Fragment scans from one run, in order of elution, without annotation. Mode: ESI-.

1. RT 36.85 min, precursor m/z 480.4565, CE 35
463.0950 999
421.0554 653
394.3039 481
433.9204 465
458.0277 395
423.3089 325
276.0149 298
391.4214 261
462.0233 197
281.2738 138
405.9732 138
451.0603 127

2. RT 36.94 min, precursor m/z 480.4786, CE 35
461.9284 999
457.4550 841
408.0643 464
433.8958 443
399.4897 405
398.1536 392
434.9723 383
384.0524 378
382.0888 367
437.2973 340
378.2071 316
462.9370 291
366.2765 246
412.0719 246

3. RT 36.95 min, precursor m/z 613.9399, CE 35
591.0143 999
572.2219 596
596.1176 555
399.0568 399
529.8017 396
550.8040 386
605.2930 336
569.7941 320
538.3530 222
525.8737 178
492.9085 131
565.6271 131

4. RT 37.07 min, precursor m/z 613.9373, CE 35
606.2316 999
595.7556 878
528.7679 492
604.2983 360
567.6927 319
590.1564 222
545.4991 221
592.2853 149
549.7825 134

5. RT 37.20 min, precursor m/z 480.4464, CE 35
433.9278 999
355.2405 922
435.8300 775
461.6943 617
435.0150 518
383.6800 370
456.8694 355
243.8253 313
433.1115 222
396.7751 151

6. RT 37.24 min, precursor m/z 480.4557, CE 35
461.3615 999
462.8864 866
280.7986 326
388.9504 204
450.1332 151
462.1685 137
436.2148 132
434.3595 123
442.2001 123
413.0771 104
283.2014 96
320.8958 85

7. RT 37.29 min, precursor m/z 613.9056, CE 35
577.7908 999
567.6002 463
403.0458 441
604.9122 383
325.1348 357
568.2485 324
537.9822 281
581.9922 219
335.0356 193
423.3743 190
559.3732 168
569.9557 155
533.2682 105

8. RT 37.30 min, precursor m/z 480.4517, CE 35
435.1677 999
461.9030 956
433.9877 893
451.4586 634
463.0575 500
437.1313 487
460.1805 422
457.8800 385
413.1267 341
456.8736 340
330.9543 307
293.3383 287
392.8935 284
436.0548 255

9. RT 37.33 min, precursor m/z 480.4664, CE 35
434.9596 999
372.3056 521
461.7050 466
435.8447 407
463.2991 315
394.0451 211
359.2822 182
144.9276 182
417.7925 182
424.1553 168
337.2246 167
219.9882 153
407.0984 153

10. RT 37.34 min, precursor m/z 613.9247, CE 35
594.3129 999
595.6343 913
569.8457 587
569.0412 577
546.2161 471
456.0145 373
567.9930 349
526.1621 317
606.5637 305
580.3037 304
500.1470 296
590.6880 272
604.0656 190
596.6324 189

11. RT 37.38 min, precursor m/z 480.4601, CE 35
434.0736 999
418.8804 490
250.2111 470
471.9662 442
312.9580 352
453.8283 342
386.2210 327
281.0475 287
462.1176 251
470.7816 250
335.1655 226
397.0601 174
272.1802 161
435.2109 134

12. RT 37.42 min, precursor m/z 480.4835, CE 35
434.9254 999
461.4157 451
462.9481 424
406.8552 360
393.1601 353
383.6951 257
389.1317 251
396.9847 214
305.1967 172
444.3312 150
436.4800 142
424.0020 128
417.4844 97
437.4571 95

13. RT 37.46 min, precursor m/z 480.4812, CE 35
434.0700 999
436.9394 720
449.0769 691
461.9959 661
457.5586 527
463.1888 459
334.7458 309
418.0653 304
392.9687 299
471.0011 268
275.1934 247
349.1904 195
384.0907 184
388.8581 173

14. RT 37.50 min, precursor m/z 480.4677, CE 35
436.1141 999
434.4270 867
461.9084 851
463.4305 843
458.8124 439
464.8264 386
331.7290 379
471.4499 366
406.9889 327
437.1060 246
401.3839 243
395.2598 207
349.1730 195
347.0076 166

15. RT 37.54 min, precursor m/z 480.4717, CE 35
462.0556 999
435.1935 396
450.2105 366
462.8792 291
363.8403 188
436.4362 92
391.2891 91
432.9594 84
344.1996 69

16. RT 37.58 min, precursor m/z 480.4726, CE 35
433.8784 999
436.7915 562
415.0832 485
435.2988 418
444.3733 404
396.0650 389
335.9943 356
448.8054 303
325.9280 253
264.8887 238
461.9398 170
266.9393 139

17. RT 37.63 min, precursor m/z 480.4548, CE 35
461.3654 999
228.9064 652
471.2221 503
471.9194 448
308.0059 436
434.1836 357
412.7374 314
233.2419 299
464.7580 285
443.1258 273
390.1199 260
424.3179 246
404.7126 219
280.1960 192

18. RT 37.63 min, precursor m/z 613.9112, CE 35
403.8662 999
596.1738 804
592.4969 519
567.0930 369
567.7979 364
556.3508 350
541.6724 247
568.4751 190
527.0209 172

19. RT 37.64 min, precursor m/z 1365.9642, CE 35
1336.6086 999
1205.8077 922
1319.4144 728
1346.1611 411
1248.2684 336
1105.8262 198

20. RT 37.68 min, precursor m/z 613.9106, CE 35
570.7266 999
469.0702 837
606.7795 475
590.3943 386
569.0032 351
596.0982 350
508.4749 339
604.6466 287
458.0306 213
249.3110 100

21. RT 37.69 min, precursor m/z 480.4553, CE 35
461.8466 999
435.9168 964
457.9315 783
462.9630 429
471.8455 426
442.0517 388
434.8367 336
390.1666 327
378.1447 285
442.9485 280
434.2051 243
368.8623 227
281.1576 216
465.2273 190

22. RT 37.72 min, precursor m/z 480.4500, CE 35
471.8715 999
433.8622 576
444.0565 523
421.9504 454
418.8360 398
462.0654 324
436.9117 287
470.7904 269
417.7572 231
406.8965 204
414.1277 203
345.8541 191
197.8883 187
313.8685 164

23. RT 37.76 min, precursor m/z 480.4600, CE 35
441.0595 999
391.8173 964
323.1295 835
411.8757 716
405.9218 592
457.8863 524
463.2341 510
397.0486 495
226.9510 472
434.2763 397
394.1404 373

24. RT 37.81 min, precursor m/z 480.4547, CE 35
390.9999 999
435.1697 886
433.7710 580
383.2926 502
386.1620 488
444.7127 394
437.0424 347
389.7341 286
436.0290 269
331.7489 254
322.1970 207
168.9660 204
462.9026 167

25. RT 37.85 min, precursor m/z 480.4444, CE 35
461.8837 999
412.9268 602
462.8889 513
419.0356 364
350.3288 313
456.8016 294
435.0671 291
376.0720 245
471.8988 244
374.1200 206
412.0434 188
433.9969 172
416.4474 152
440.0703 124

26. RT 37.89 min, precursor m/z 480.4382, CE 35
434.0223 999
461.7339 817
435.0320 648
458.4898 567
472.7773 523
239.1690 434
471.2450 351
408.4366 290
436.0425 290
421.3394 221
359.0811 204
413.0076 126
390.2388 117
450.2929 71

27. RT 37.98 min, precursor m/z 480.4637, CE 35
434.0849 999
445.0121 237
435.6641 234
314.1917 200
236.0067 169
437.1355 162
391.9638 124
398.1344 116
413.1028 94
401.2435 94
395.9772 80
457.1841 79

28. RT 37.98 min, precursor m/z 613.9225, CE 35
596.5171 999
567.4312 863
605.3005 581
541.9577 393
591.1714 223
604.1613 209
508.0694 180
598.9357 165
549.6161 165
425.7376 142
594.0228 136
476.8914 95

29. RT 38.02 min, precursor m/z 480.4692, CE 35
462.6733 999
435.9900 653
433.8994 576
380.1218 414
403.9425 380
461.7837 344
345.2194 342
411.8608 326
393.8560 291
406.8475 253
396.0983 240
389.8349 219
471.3598 218
357.2941 202

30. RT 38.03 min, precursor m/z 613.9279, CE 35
569.2369 999
553.0742 476
590.2343 428
568.0507 427
380.9728 427
570.1835 423
308.2500 400
521.9752 380
523.3929 375
548.7230 333
595.4926 329
311.1360 258
599.7849 255

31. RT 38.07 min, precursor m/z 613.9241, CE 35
604.2880 999
567.8078 531
545.8470 509
560.1130 405
590.8955 332
590.2851 295
570.1594 204
523.0710 106
577.7510 78
503.7047 77
595.6683 73
541.8364 73
579.0668 67
552.6222 66

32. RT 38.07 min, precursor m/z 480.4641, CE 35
462.0673 999
433.8347 924
438.1230 726
436.8613 678
427.0458 527
412.2939 498
462.9069 460
391.1095 409
444.0781 406
458.4509 398
317.0361 382
382.3889 370
435.0921 319
384.8113 269

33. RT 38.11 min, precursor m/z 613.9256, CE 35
604.9095 999
587.0740 461
586.0521 370
590.7626 344
479.8936 305
591.4631 295
570.2691 270
522.9263 243
567.8830 204
498.1002 178
384.1583 132
455.0107 95

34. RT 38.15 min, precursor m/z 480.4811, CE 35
434.0232 999
391.4060 486
456.8612 315
407.8493 310
438.3103 238
471.1243 227
403.9821 222
436.4134 209
409.4918 201
461.1284 158
462.0641 131
435.6639 111
333.1477 105
366.8066 103

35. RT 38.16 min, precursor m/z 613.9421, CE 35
595.9022 999
570.4348 728
554.3718 727
604.5246 716
220.1621 439
343.0782 327

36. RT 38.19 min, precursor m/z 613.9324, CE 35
567.5494 999
595.7710 427
570.0374 368
592.3646 367
604.3732 281
439.1174 251
590.8958 239
581.7027 71
606.9379 70
516.8965 60
517.9565 55

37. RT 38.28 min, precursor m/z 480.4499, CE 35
462.0154 999
470.9167 607
434.9577 428
411.8389 331
433.9895 324
435.8680 302
464.8564 176
433.3026 135
441.9037 127
443.9702 102
390.8132 94
392.7454 94
388.0540 77
463.3496 69

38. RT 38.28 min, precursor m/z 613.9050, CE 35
596.1849 999
549.8738 212
567.8046 157
454.1581 143

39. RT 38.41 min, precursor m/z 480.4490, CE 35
462.9194 999
471.8863 603
434.4609 579
435.9034 318
436.9277 247
382.1216 235
407.4242 213
419.0014 197
406.1693 124
413.0256 92
424.9062 77
180.9508 76
453.1337 75
392.9899 68

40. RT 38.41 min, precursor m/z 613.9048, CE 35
604.7684 999
595.6862 602
576.1543 465
307.9879 445
568.2475 332
594.0991 280
567.5179 244
573.8558 244
596.3674 171
545.9673 112
480.1614 101

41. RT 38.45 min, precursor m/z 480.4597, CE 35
433.9516 999
457.4007 876
466.1980 735
462.0518 655
417.4098 648
442.2401 538
394.2095 535
426.8182 474
385.7740 450
293.1794 431
262.2034 424
452.8091 318
281.2476 277
365.3322 274

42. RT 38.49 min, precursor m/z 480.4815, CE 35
470.7855 999
461.8128 983
384.1265 841
436.0364 587
434.9553 498
443.9368 332
422.3811 268
462.9284 260
466.0631 256
404.9118 232
434.1054 199
281.1249 195
314.1862 187
408.1278 177

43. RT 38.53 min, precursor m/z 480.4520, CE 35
461.9317 999
389.2646 901
470.8339 844
401.2773 837
474.0376 742
333.0979 734
434.3643 561
464.9823 449
417.9465 427
435.7842 409
348.1367 390
433.0005 343
411.7223 278
349.9169 276

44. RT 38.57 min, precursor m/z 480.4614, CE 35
458.8221 999
433.5242 713
412.7970 673
461.9024 487
462.8694 450
434.3578 300
435.8617 186
437.0865 174
344.0017 153
435.1192 152
351.2721 129
460.0474 95

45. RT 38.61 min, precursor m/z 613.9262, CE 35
568.1719 999
595.8315 639
591.1227 511
591.7998 482
569.8325 369
596.4532 179
539.8542 141
583.2238 141
604.8884 126
445.8602 111
582.5052 88
454.3910 88
570.9268 80

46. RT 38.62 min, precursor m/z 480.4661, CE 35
462.0528 999
433.8504 667
435.0341 535
418.3814 355
453.2241 322
412.9866 290
442.4620 286
385.0511 254
407.8315 248
377.6633 247
457.3773 241
448.0908 223
435.9230 209
417.1383 186

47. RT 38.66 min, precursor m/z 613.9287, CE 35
529.9590 999
569.4708 634
412.0525 626
556.7974 539
587.8337 475
605.4304 453
568.0356 441
577.7974 366
551.2438 268
523.9749 195
527.6525 193
455.3507 145
596.0270 119

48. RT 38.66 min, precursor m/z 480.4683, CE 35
461.8191 999
471.7153 644
472.3468 440
330.8650 383
435.1682 305
456.8407 303
434.1931 219
462.8071 203
436.8393 184
432.8628 149
435.9665 143
337.1651 123
346.2994 116
378.9690 90

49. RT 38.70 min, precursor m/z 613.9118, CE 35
546.2138 999
604.9262 498
597.1656 406
595.5933 359
582.0276 321
591.9313 221
567.6141 210
600.1364 186
490.1494 150
569.7151 143
538.8300 114
521.9417 95
523.7393 84
596.5038 78

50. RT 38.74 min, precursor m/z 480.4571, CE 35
435.8944 999
406.7324 487
391.9553 412
461.7947 410
330.9920 336
399.1815 325
434.1100 300
451.7976 276
471.4780 243
395.9764 230
406.0877 195
394.0179 195
465.9869 195
441.0063 136

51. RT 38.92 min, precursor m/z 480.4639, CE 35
471.1275 999
434.1217 432
462.9464 414
461.1295 266
364.0015 166
436.9093 151
461.8830 128
452.7627 128
419.4673 119
435.3094 105
466.0043 90
407.9097 74

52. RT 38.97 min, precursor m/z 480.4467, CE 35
463.0594 999
461.8787 637
434.1538 493
444.2103 436
435.3664 408
433.4324 386
405.4698 264
457.4793 243
463.7520 181
216.1826 136
384.3088 114
467.7628 98
404.2890 92

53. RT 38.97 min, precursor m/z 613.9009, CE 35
592.2476 999
595.3428 574
534.8750 520
567.9775 518
605.3130 503
562.8912 501
523.1190 454
570.2048 437
529.3918 427
590.8155 409
453.3792 280
482.0790 224
463.8088 185
525.9142 185

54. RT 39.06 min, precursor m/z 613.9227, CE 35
567.6760 999
546.0386 841
582.3351 706
596.6780 529
537.7150 421
605.0822 278
596.0574 202
609.0787 183
523.1401 183

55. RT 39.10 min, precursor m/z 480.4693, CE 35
461.8991 999
471.7881 429
450.9526 312
434.2390 302
435.1362 246
406.0306 238
470.7121 229
412.1952 210
436.1396 201
390.1478 191
372.0869 155
444.0113 146
436.8556 136
388.1891 118

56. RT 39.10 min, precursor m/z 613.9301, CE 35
567.8470 999
595.7334 945
589.9998 304
546.0895 237
578.1188 192
499.2098 137
570.0712 105

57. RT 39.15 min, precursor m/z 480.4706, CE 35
462.3653 999
453.9886 387
461.4034 326
444.2787 274
434.8304 260
436.4202 245
456.9576 229
471.5495 159
437.0262 148
419.4156 120
325.3706 108
412.1064 84
367.4313 79
448.6513 79

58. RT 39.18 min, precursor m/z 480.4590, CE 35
457.1703 999
430.8962 846
281.0894 545
365.8561 483
391.7909 446
434.9833 385
433.9602 347
436.0463 309
331.2012 276
424.2349 231
465.7883 180
447.0092 167
372.2533 155
168.9420 143

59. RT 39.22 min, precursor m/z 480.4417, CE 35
461.9504 999
416.0038 401
436.6762 384
392.4041 331
433.8046 278
449.0600 276
444.8731 252
471.4242 204
444.0594 198
406.8884 159
256.1051 154
333.8392 136
370.0983 135
408.0210 125

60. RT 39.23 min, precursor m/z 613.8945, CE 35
595.9119 999
567.9581 377
575.9504 370
595.0837 340
388.0391 311
591.6727 286
495.8929 262
506.6512 233
326.0170 184
526.2859 174
507.9938 128
585.2530 125
583.4227 125
597.7448 125

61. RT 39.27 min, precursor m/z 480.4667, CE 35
462.8775 999
280.9566 441
435.9728 392
461.9547 358
434.9899 320
405.9570 298
449.2739 259
434.0947 194
384.2763 188
456.8479 141
422.4923 103
442.4462 101
412.3956 101
353.2067 85

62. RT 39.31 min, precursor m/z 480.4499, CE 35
435.7692 999
461.9753 966
305.1565 847
422.0567 816
463.2268 753
464.5451 749
432.5296 624
406.9611 591
377.2573 409
391.1393 371
320.0072 344

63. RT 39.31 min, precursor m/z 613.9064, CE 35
567.6059 999
539.8566 754
591.4908 551
555.8954 455
550.0143 452
480.0416 395
467.6562 257
578.4431 222
523.8499 136

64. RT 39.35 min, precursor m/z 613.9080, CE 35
497.0200 999
571.0356 737
565.2906 608
590.7051 592
577.0059 577
551.4849 523
604.4870 413
568.0807 368
586.2426 287
214.2481 249
401.3441 240
593.9047 239
524.0109 223
587.3572 207

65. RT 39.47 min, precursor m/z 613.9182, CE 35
567.9193 999
437.2970 430
254.0528 401
439.2344 350
552.6301 318
611.1119 207
325.1771 195
595.4461 191
545.9428 159
570.8893 130

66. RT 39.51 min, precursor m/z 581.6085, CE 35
563.0148 999
404.3018 827
563.7963 808
571.9357 751
536.0733 709
558.4016 423
537.6787 346
550.1577 310
273.3059 307
511.0335 307
513.2281 291
516.5523 269
507.8009 268
424.4711 253

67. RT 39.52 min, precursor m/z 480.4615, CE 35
462.5023 999
433.8829 346
436.9836 318
435.2152 290
461.5086 249
393.3307 220
450.7297 207
310.8101 173
435.8897 173
423.8936 140
240.8982 139
411.9230 111
332.2268 78
427.9384 62

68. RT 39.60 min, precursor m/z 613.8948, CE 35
567.8405 999
551.6638 564
472.6633 510
605.3227 418
409.1541 365
604.4401 348
439.3678 335
540.8350 291
478.1329 250
595.4586 238
570.9188 205
590.9555 167
443.2479 143
525.8304 109

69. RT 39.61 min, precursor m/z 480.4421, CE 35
462.9413 999
462.1644 954
367.2042 886
384.8613 740
392.9970 550
323.9092 300
434.8665 286
458.7351 275
434.0666 274
460.1523 241
419.0389 237
386.1282 237
226.9516 200
277.1271 174

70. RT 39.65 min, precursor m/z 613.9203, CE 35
570.1213 999
605.8672 818
591.2725 590
523.9697 521
567.9628 453
551.2281 434
500.0360 363
545.7841 340
451.6743 250

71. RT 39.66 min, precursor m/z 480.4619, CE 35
462.0700 999
433.8589 821
434.9856 717
384.2572 656
422.8715 492
141.1085 393
462.9090 228
377.1600 175
283.2796 123
153.0607 77

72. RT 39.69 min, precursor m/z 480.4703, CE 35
461.8584 999
463.3073 895
318.3146 719
400.3636 610
411.7641 373
371.1189 370
459.9052 355
439.0276 329
290.0432 282
434.3349 262
444.8252 261
435.0597 245
378.0915 241
407.7232 240

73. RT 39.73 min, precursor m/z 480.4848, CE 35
437.2908 999
434.1246 918
462.6863 865
419.0144 466
218.9772 451
358.8770 316
471.4535 301
460.7555 286
391.0612 266
332.2925 256
449.0225 228
458.9076 226
340.2553 197
345.1891 195

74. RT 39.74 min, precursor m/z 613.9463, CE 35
567.8101 999
596.0454 835
506.7277 606
358.0817 524
549.2183 314
497.2015 195

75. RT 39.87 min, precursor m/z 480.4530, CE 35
461.8759 999
435.0208 386
434.0504 377
462.9413 236
407.3536 208
457.9940 182
471.2488 167
413.0710 162
438.0863 152
411.8390 142
336.7556 124
443.7226 103
405.2289 99
450.8999 98

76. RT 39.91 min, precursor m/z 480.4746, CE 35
461.8481 999
457.0627 740
434.1249 622
416.2001 306
294.1674 250
435.4275 221
443.9659 149
471.9113 137
365.7777 135
460.1953 135
362.0703 123
423.2460 109
412.0183 107
471.2565 85

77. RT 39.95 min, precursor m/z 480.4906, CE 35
456.8640 999
434.0874 759
437.0004 668
461.9416 567
435.9158 518
463.0165 444
400.9751 345
420.2381 344
395.8025 251
421.1815 224
459.9309 208
407.9096 207
252.9287 192
461.0703 192

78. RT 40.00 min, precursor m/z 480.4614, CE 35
463.1236 999
434.0861 632
451.9387 624
359.8173 620
434.8293 564
437.1231 479
461.9750 436
470.7751 392
464.0547 328
449.2654 325
396.9425 324
405.6962 268
471.3807 267
400.2651 226

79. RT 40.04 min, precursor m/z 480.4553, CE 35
448.1917 999
433.9577 578
462.2529 323
378.1289 296
418.8656 271
435.9774 200
302.0002 153
435.0584 130
449.1540 90
306.1555 81
392.7962 81

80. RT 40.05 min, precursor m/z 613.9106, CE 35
567.8071 999
569.8043 654
545.8845 512
482.7346 293
554.7518 250
499.2136 228
517.0600 215
529.1444 215
374.1857 180
545.1808 164
358.3008 102

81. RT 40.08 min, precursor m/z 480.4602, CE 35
461.7991 999
447.8503 619
437.0465 445
435.1745 289
436.1902 274
443.8269 222
305.1771 210
264.1082 210
420.1156 193
471.4503 185
406.9487 177
364.9243 177
460.3545 153
392.9873 153

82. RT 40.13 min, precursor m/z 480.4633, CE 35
433.9266 999
462.8686 987
471.3236 355
435.9333 354
419.1944 337
439.0614 328
435.2914 318
461.8546 202
444.0027 181
442.9205 173
417.8703 135
219.2713 119
452.7000 118
205.1038 101

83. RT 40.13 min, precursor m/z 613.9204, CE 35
567.5671 999
592.0325 905
596.8641 887
570.4564 559
605.5286 542
590.9716 331
595.7108 312
486.1556 296
464.2180 285
511.8138 271
286.0105 247
569.3220 220
556.7215 188
541.2047 181

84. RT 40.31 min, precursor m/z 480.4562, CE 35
462.6672 999
473.9085 938
463.3067 809
417.8499 772
436.2255 659
331.2736 557
472.9451 428
451.8251 426
433.6656 425
407.8586 404
437.0989 340
395.1186 340
389.9355 320
312.2346 298

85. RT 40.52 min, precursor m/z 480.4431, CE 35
458.7784 999
436.0312 689
461.9804 687
418.8076 447
285.2904 349
444.0315 331
434.2375 304
363.8124 287
242.0671 285
411.8441 281
331.1855 278
435.1550 271
323.8773 259
437.1786 197

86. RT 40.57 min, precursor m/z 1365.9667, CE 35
1205.6860 999
1347.5873 544
1318.9124 213
1105.6962 213

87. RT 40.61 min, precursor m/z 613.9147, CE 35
591.2693 999
567.9546 749
595.5756 627
585.4649 498
587.6644 463
596.3447 370
397.1043 333
545.5421 277
573.8636 259
566.9147 166
603.5367 148

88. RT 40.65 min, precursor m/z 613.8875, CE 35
595.9496 999
552.4802 186
528.0231 175
604.8674 158
553.4973 158
400.0813 150
529.0697 131
529.7660 125
340.9307 109

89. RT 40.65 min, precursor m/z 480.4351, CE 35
406.8844 999
461.7335 931
436.9398 365
462.9020 322
469.8827 291
394.1147 240
416.0042 229
346.2328 190
423.2633 167
292.9240 146
391.0611 126
418.9401 125
452.9912 125
381.1521 125

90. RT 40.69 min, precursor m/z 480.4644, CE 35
433.9607 999
452.1522 767
435.0991 301
461.2778 301
357.9700 269
238.9235 246
462.3462 208
392.1053 200
388.0442 199
374.1816 193
437.3234 176
219.8791 126
465.8774 95
259.2880 88

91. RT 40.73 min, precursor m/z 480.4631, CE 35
470.9891 999
434.7962 737
436.7001 450
330.8795 393
462.9771 321
461.9339 314
450.1534 246
269.0578 209
307.3604 201
441.1579 178
457.3299 145
348.0968 121
281.0084 121
458.7568 121

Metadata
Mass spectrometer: LTQ-FT (Thermo Fisher Scientific)
This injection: a blank or control run
Title: LC-MS analysis of parsley
